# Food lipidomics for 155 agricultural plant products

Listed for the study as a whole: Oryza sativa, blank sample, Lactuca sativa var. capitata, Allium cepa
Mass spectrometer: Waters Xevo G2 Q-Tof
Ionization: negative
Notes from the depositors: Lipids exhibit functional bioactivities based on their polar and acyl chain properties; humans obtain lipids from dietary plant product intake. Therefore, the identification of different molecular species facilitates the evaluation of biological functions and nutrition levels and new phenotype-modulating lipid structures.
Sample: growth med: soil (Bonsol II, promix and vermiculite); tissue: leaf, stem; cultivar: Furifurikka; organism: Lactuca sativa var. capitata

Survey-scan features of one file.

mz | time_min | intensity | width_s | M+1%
713.407 | 2.06 | 2.4e2 | 5 | -
206.973 | 2.06 | 2.0e2 | 2 | -
143.866 | 2.07 | 4.4e2 | 2 | -
197.806 | 2.08 | 3.9e2 | 6 | -
199.806 | 2.08 | 3.6e2 | 6 | -
189.859 | 2.09 | 1.9e2 | 3 | -
554.328 | 2.09 | 1.6e2 | 2 | -
655.198 | 2.09 | 6.1e2 | 3 | -
195.811 | 2.10 | 4.3e2 | 4 | -
916.486 | 2.10 | 2.9e2 | 2 | -
693.442 | 2.11 | 4.0e2 | 2 | -
210.948 | 2.11 | 3.1e2 | 5 | -
491.323 | 2.11 | 2.8e2 | 2 | -
527.304 | 2.11 | 2.3e2 | 3 | -
219.844 | 2.11 | 4.8e2 | 3 | -
197.808 | 2.11 | 4.2e2 | 3 | -
132.866 | 2.11 | 2.2e2 | 2 | -
768.446 | 2.12 | 4.8e2 | 3 | -
322.714 | 2.12 | 2.5e2 | 5 | -
189.864 | 2.12 | 2.5e2 | 3 | -
182.922 | 2.12 | 2.1e2 | 3 | -
695.452 | 2.12 | 4.0e2 | 4 | -
693.453 | 2.13 | 3.1e2 | 1 | -
123.055 | 2.13 | 2.3e2 | 3 | -
187.863 | 2.14 | 5.2e2 | 3 | -
696.471 | 2.14 | 4.0e2 | 2 | -
144.876 | 2.14 | 2.4e2 | 2 | -
1058.656 | 2.14 | 2.3e2 | 5 | -
627.362 | 2.15 | 4.6e2 | 6 | -
160.846 | 2.15 | 3.7e2 | 4 | -
664.432 | 2.15 | 3.6e2 | 2 | -
171.140 | 2.15 | 2.5e2 | 3 | -
756.299 | 2.16 | 3.1e2 | 2 | -
663.342 | 2.16 | 2.8e2 | 4 | -
134.036 | 2.16 | 2.4e2 | 2 | -
550.351 | 2.17 | 7.0e2 | 4 | 44
109.040 | 2.17 | 5.6e2 | 3 | -
693.443 | 2.17 | 4.4e2 | 2 | -
672.462 | 2.17 | 3.8e2 | 3 | -
656.388 | 2.17 | 2.0e2 | 4 | -
